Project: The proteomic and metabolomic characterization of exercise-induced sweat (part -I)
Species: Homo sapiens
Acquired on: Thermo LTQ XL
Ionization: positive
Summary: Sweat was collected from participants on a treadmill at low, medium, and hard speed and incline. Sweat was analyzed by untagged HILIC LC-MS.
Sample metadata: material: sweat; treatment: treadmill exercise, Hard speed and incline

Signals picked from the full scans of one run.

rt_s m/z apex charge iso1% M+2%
493 124.087 1.5e5 - - -
493 73.076 1.4e5 - - -
495 139.119 1.7e5 - - -
497 72.080 1.4e5 - - -
499 151.035 6.2e5 - - -
500 87.091 2.0e5 - - -
501 86.096 1.8e5 - - -
503 90.091 2.2e5 - - -
503 72.081 1.5e5 - - -
505 195.122 3.7e5 - - -
505 86.096 1.7e5 - - -
506 75.100 1.9e5 - - -
507 116.070 2.0e5 - - -
509 75.099 1.8e5 - - -
510 186.875 2.2e5 - - -
514 151.035 1.7e5 - - -
518 72.080 1.5e5 - - -
519 87.091 2.0e5 - - -
520 124.087 1.5e5 - - -
521 86.096 1.9e5 - - -
522 90.091 1.4e5 - - -
522 75.100 1.9e5 - - -
522 83.060 1.6e5 - - -
523 90.091 1.8e5 - - -
523 139.119 1.8e5 - - -
523 87.091 2.1e5 - - -
527 90.091 1.8e5 - - -
527 186.863 1.9e5 - - -
528 86.096 1.7e5 - - -
529 75.100 1.6e5 - - -
529 72.081 1.4e5 - - -
531 90.091 1.7e5 - - -
532 186.873 1.9e5 - - -
533 73.076 1.5e5 - - -
534 87.091 1.9e5 - - -
536 86.096 1.6e5 - - -
537 90.091 1.7e5 - - -
537 186.868 2.1e5 - - -
539 90.091 1.6e5 - - -
540 72.081 1.5e5 - - -
542 195.122 3.3e5 - - -
542 75.100 1.9e5 - - -
543 72.080 1.4e5 - - -
544 87.091 1.9e5 - - -
545 90.091 1.4e5 - - -
549 86.096 1.7e5 - - -
551 86.096 1.6e5 - - -
551 75.100 1.9e5 - - -
552 90.091 1.8e5 - - -
553 116.070 2.4e5 - - -
555 186.864 1.8e5 - - -
557 90.091 1.5e5 - - -
557 186.874 2.6e5 - - -
558 87.091 2.3e5 - - -
559 75.100 1.4e5 - - -
562 90.091 1.9e5 - - -
563 75.100 1.6e5 - - -
565 90.091 1.9e5 - - -
569 87.091 1.9e5 - - -
569 86.096 1.8e5 - - -
569 75.100 1.7e5 - - -
574 186.866 2.0e5 - - -
574 87.091 2.1e5 - - -
575 75.100 1.6e5 - - -
577 90.091 1.8e5 - - -
577 186.881 2.1e5 - - -
577 87.091 1.8e5 - - -
579 72.080 1.6e5 - - -
582 86.096 1.5e5 - - -
582 73.076 1.4e5 - - -
583 186.884 2.1e5 - - -
586 86.096 1.4e5 - - -
587 116.070 1.9e5 - - -
588 90.091 1.5e5 - - -
590 73.076 1.5e5 - - -
590 75.100 1.4e5 - - -
590 186.861 2.0e5 - - -
590 87.092 1.7e5 - - -
592 72.080 1.3e5 - - -
593 186.888 1.6e5 - - -
594 86.096 1.9e5 - - -
594 90.091 1.5e5 - - -
595 75.100 1.7e5 - - -
596 186.886 1.8e5 - - -
600 186.879 2.3e5 - - -
602 90.091 1.5e5 - - -
602 116.070 2.4e5 - - -
603 87.091 1.8e5 - - -
604 186.877 2.1e5 - - -
605 86.096 1.4e5 - - -
605 116.070 2.3e5 - - -
606 87.091 1.7e5 - - -
606 90.091 1.7e5 - - -
607 186.857 1.8e5 - - -
607 186.875 2.3e5 - - -
609 87.091 1.5e5 - - -
610 195.122 3.3e5 - - -
614 116.070 2.7e5 - - -
614 75.100 2.1e5 - - -
615 87.091 1.5e5 - - -
615 186.851 1.5e5 - - -
616 139.119 1.5e5 - - -
621 87.091 1.4e5 - - -
621 75.100 1.7e5 - - -
627 186.878 2.1e5 - - -
627 186.858 2.0e5 - - -
631 86.096 1.6e5 - - -
633 186.865 1.8e5 - - -
635 83.060 2.0e5 - - -
638 86.096 1.7e5 - - -
639 186.869 2.5e5 - - -
642 86.096 1.6e5 - - -
644 168.016 4.0e5 - - -
644 90.526 2.2e5 - - -
644 213.018 4.5e5 - - -
645 171.005 1.7e5 - - -
645 125.986 2.6e6 - - -
645 167.012 7.3e6 - - -
645 255.944 5.6e5 - - -
645 171.991 3.1e5 - - -
646 102.034 1.9e5 - - -
648 132.102 1.9e6 - - -
648 86.096 2.1e5 - - -
648 90.055 9.4e5 - - -
648 166.086 2.3e5 - - -
648 185.023 2.0e5 - - -
649 76.039 3.1e5 - - -
650 171.991 2.5e5 - - -
650 90.526 2.1e5 - - -
651 186.864 2.1e5 - - -
652 100.112 1.1e6 - - -
652 74.096 4.0e6 - - -
652 87.091 1.6e5 - - -
652 88.075 6.2e5 - - -
652 90.091 2.4e5 - - -
652 195.122 3.4e5 - - -
653 115.086 5.3e5 - - -
653 186.018 2.6e5 - - -
654 61.039 1.3e6 - - -
654 72.080 2.0e5 - - -
655 73.076 1.6e5 - - -
655 86.096 2.7e5 - - -
655 186.875 2.5e5 - - -
655 150.058 1.7e5 - - -
655 118.086 1.5e6 - - -
655 132.102 2.3e6 - - -
656 166.086 3.1e5 - - -
657 124.100 7.0e5 - - -
657 186.883 2.5e5 - - -
660 186.865 2.5e5 - - -
661 72.081 2.4e5 - - -
662 139.119 1.2e6 - - -
662 94.062 3.9e5 - - -
662 195.122 2.4e5 - - -
662 166.086 1.9e5 - - -
662 186.859 2.4e5 - - -
662 83.060 2.0e5 - - -
663 195.122 1.9e5 - - -
665 102.127 4.0e5 - - -
665 166.086 2.9e5 - - -
668 195.122 1.9e5 - - -
669 73.076 1.7e5 - - -
669 186.877 2.9e5 - - -
669 86.096 2.8e5 - - -
670 72.081 1.9e5 - - -
671 166.087 1.7e5 - - -
672 186.879 2.6e5 - - -
672 195.123 1.7e5 - - -
674 186.869 2.1e5 - - -
674 72.081 2.1e5 - - -
675 86.096 2.4e5 - - -
677 83.060 2.1e5 - - -
679 74.060 2.4e5 - - -
679 166.086 1.6e5 - - -
679 86.096 2.5e5 - - -
680 195.122 2.0e5 - - -
681 115.086 2.9e5 - - -
682 61.039 6.9e5 - - -
682 186.874 2.6e5 - - -
685 74.060 2.4e5 - - -
686 72.081 1.7e5 - - -
686 124.100 5.7e5 - - -
687 186.870 2.5e5 - - -
694 72.081 2.3e5 - - -
696 125.986 2.2e5 - - -
696 122.085 1.7e5 - - -
697 83.060 2.1e5 - - -
698 86.096 2.8e5 - - -
699 166.086 2.0e5 - - -
699 139.119 1.1e6 - - -
701 186.874 2.6e5 - - -
701 74.060 2.2e5 - - -
702 166.085 2.0e5 - - -
702 122.084 2.1e5 - - -
704 73.076 1.7e5 - - -
704 186.873 2.4e5 - - -
704 83.060 2.4e5 - - -
705 186.868 2.9e5 - - -
707 166.086 2.2e5 - - -
707 86.096 2.1e5 - - -
709 186.861 2.0e5 - - -
709 171.149 1.7e5 - - -
710 74.060 2.0e5 - - -
712 72.081 1.6e5 - - -
712 83.060 2.1e5 - - -
713 86.096 2.0e5 - - -
714 186.855 2.3e5 - - -
715 195.122 1.9e5 - - -
715 94.062 4.8e5 - - -
716 166.086 2.1e5 - - -
716 83.060 1.7e5 - - -
716 86.096 2.3e5 - - -
718 195.123 2.3e5 - - -
719 83.060 2.8e5 - - -
721 76.039 7.2e5 - - -
722 122.084 4.8e5 - - -
723 60.057 6.4e5 - - -
723 195.123 2.1e5 - - -
725 83.060 2.1e5 - - -
726 186.869 2.3e5 - - -
728 105.042 5.5e5 - - -
728 186.875 2.9e5 - - -
729 186.868 2.3e5 - - -
730 72.080 1.7e5 - - -
730 90.055 2.2e6 - - -
730 132.102 2.5e6 - - -
730 86.096 3.5e5 - - -
731 116.070 1.4e6 - - -
732 166.086 5.5e5 - - -
732 150.058 3.4e5 - - -
733 195.123 1.6e5 - - -
733 72.081 1.5e5 - - -
734 73.076 2.1e5 - - -
735 124.100 2.0e5 - - -
738 70.065 1.9e5 - - -
740 195.122 2.5e5 - - -
741 186.882 2.3e5 - - -
742 70.065 1.7e5 - - -
745 75.100 1.5e5 - - -
746 139.119 3.3e5 - - -
748 186.871 2.5e5 - - -
748 166.086 2.2e5 - - -
748 94.062 2.0e5 - - -
749 70.065 1.8e5 - - -
749 72.081 2.0e5 - - -
751 75.100 1.5e5 - - -
751 186.892 1.7e5 - - -
753 86.096 2.7e5 - - -
753 195.123 2.3e5 - - -
755 60.081 1.5e5 - - -
756 86.096 2.6e5 - - -
757 73.076 1.6e5 - - -
757 74.060 3.5e5 - - -
760 105.042 1.7e5 - - -
760 79.989 1.8e5 - - -
760 186.878 2.0e5 - - -
761 86.096 2.1e5 - - -
761 87.091 1.4e5 - - -
764 75.100 1.8e5 - - -
764 105.042 2.1e5 - - -
765 73.076 1.5e5 - - -
766 79.990 1.6e5 - - -
767 76.039 1.7e5 - - -
767 102.128 2.1e5 - - -
770 186.881 2.0e5 - - -
770 70.065 1.4e5 - - -
770 90.091 1.7e5 - - -
772 79.990 2.2e5 - - -
773 90.091 2.1e5 - - -
774 73.076 1.5e5 - - -
775 79.989 1.6e5 - - -
777 186.871 1.9e5 - - -
777 75.099 1.8e5 - - -
778 105.042 1.7e5 - - -
779 186.851 2.2e5 - - -
779 186.872 2.3e5 - - -
779 76.039 1.8e5 - - -
780 87.091 1.5e5 - - -
780 75.100 1.4e5 - - -
781 139.119 1.9e5 - - -
784 186.882 2.1e5 - - -
784 90.091 1.7e5 - - -
785 124.087 1.5e5 - - -
785 86.096 1.8e5 - - -
786 87.091 1.4e5 - - -
787 75.100 2.1e5 - - -
787 90.091 1.4e5 - - -
788 79.989 1.4e5 - - -
790 83.060 1.5e5 - - -
791 72.080 1.6e5 - - -
791 79.989 1.5e5 - - -
791 102.128 1.5e5 - - -
794 72.081 1.5e5 - - -
794 87.091 1.4e5 - - -
796 122.084 1.6e5 - - -
796 75.100 1.5e5 - - -
796 86.096 1.4e5 - - -
800 90.091 1.4e5 - - -
800 75.100 1.8e5 - - -
801 186.864 2.0e5 - - -
801 70.065 1.4e5 - - -
803 124.087 1.6e5 - - -
803 186.882 1.6e5 - - -
804 86.096 1.8e5 - - -
804 195.122 2.8e5 - - -
806 122.084 1.8e5 - - -
806 86.096 1.4e5 - - -
807 79.990 1.4e5 - - -
807 105.042 1.4e5 - - -
808 186.879 2.1e5 - - -
808 139.119 1.4e5 - - -
809 79.990 1.5e5 - - -
810 87.091 1.8e5 - - -
810 86.096 1.7e5 - - -
810 105.042 2.0e5 - - -
810 186.876 1.8e5 - - -
812 124.087 1.6e5 - - -
812 90.091 1.4e5 - - -
814 122.084 2.0e5 - - -
814 105.042 1.6e5 - - -
814 75.100 1.7e5 - - -
815 124.087 1.5e5 - - -
817 139.118 1.8e5 - - -
819 79.989 2.1e5 - - -
819 124.087 1.6e5 - - -
820 105.042 1.7e5 - - -
820 86.096 1.7e5 - - -
822 75.100 1.7e5 - - -
822 86.096 1.5e5 - - -
822 186.868 1.6e5 - - -
824 90.091 1.4e5 - - -
825 186.878 2.1e5 - - -
828 105.042 1.4e5 - - -
829 124.087 1.8e5 - - -
829 75.100 1.6e5 - - -
830 186.877 1.9e5 - - -
831 79.990 2.0e5 - - -
831 86.096 1.5e5 - - -
832 124.086 1.7e5 - - -
834 195.123 1.9e5 - - -
835 186.879 1.6e5 - - -
836 124.086 1.6e5 - - -
837 75.100 1.4e5 - - -
838 105.042 1.9e5 - - -
847 86.096 1.9e5 - - -
849 124.086 2.2e5 - - -
852 186.894 1.5e5 - - -
852 105.042 1.9e5 - - -
853 86.096 1.5e5 - - -
858 83.060 1.6e5 - - -
858 186.888 1.6e5 - - -
860 86.096 1.5e5 - - -
862 86.096 1.5e5 - - -
864 74.060 2.0e5 - - -
867 105.042 1.9e5 - - -
867 186.881 1.5e5 - - -
869 217.104 1.8e5 - - -
869 195.122 1.7e5 - - -
873 186.865 1.4e5 - - -
874 186.879 1.6e5 - - -
877 75.100 1.3e5 - - -
877 186.874 1.5e5 - - -
879 86.096 1.4e5 - - -
881 195.123 1.9e5 - - -
886 139.119 1.5e5 - - -
889 195.122 1.5e5 - - -
891 186.876 1.4e5 - - -
892 83.060 1.3e5 - - -
894 124.087 1.9e5 - - -
894 186.870 1.4e5 - - -
895 83.060 1.6e5 - - -
899 86.096 1.5e5 - - -
905 217.105 1.6e5 - - -
909 195.123 1.5e5 - - -
909 186.868 1.8e5 - - -
912 195.123 1.7e5 - - -
916 83.060 1.4e5 - - -
918 118.086 4.1e5 - - -
918 217.105 3.2e5 - - -
919 195.122 2.1e5 - - -
919 86.096 1.5e5 - - -
922 217.105 4.5e5 - - -
924 86.096 1.4e5 - - -
925 124.087 1.9e5 - - -
927 186.867 1.4e5 - - -
929 186.874 1.9e5 - - -
932 186.869 1.6e5 - - -
937 74.060 1.8e5 - - -
942 124.087 1.5e5 - - -
942 217.105 1.4e5 - - -
945 195.122 1.4e5 - - -
948 83.060 1.5e5 - - -
949 124.086 1.5e5 - - -
950 74.060 1.4e5 - - -
951 186.887 1.3e5 - - -
956 195.123 1.4e5 - - -
959 124.087 1.8e5 - - -
960 195.123 1.6e5 - - -
960 217.105 1.7e5 - - -
962 124.087 1.6e5 - - -
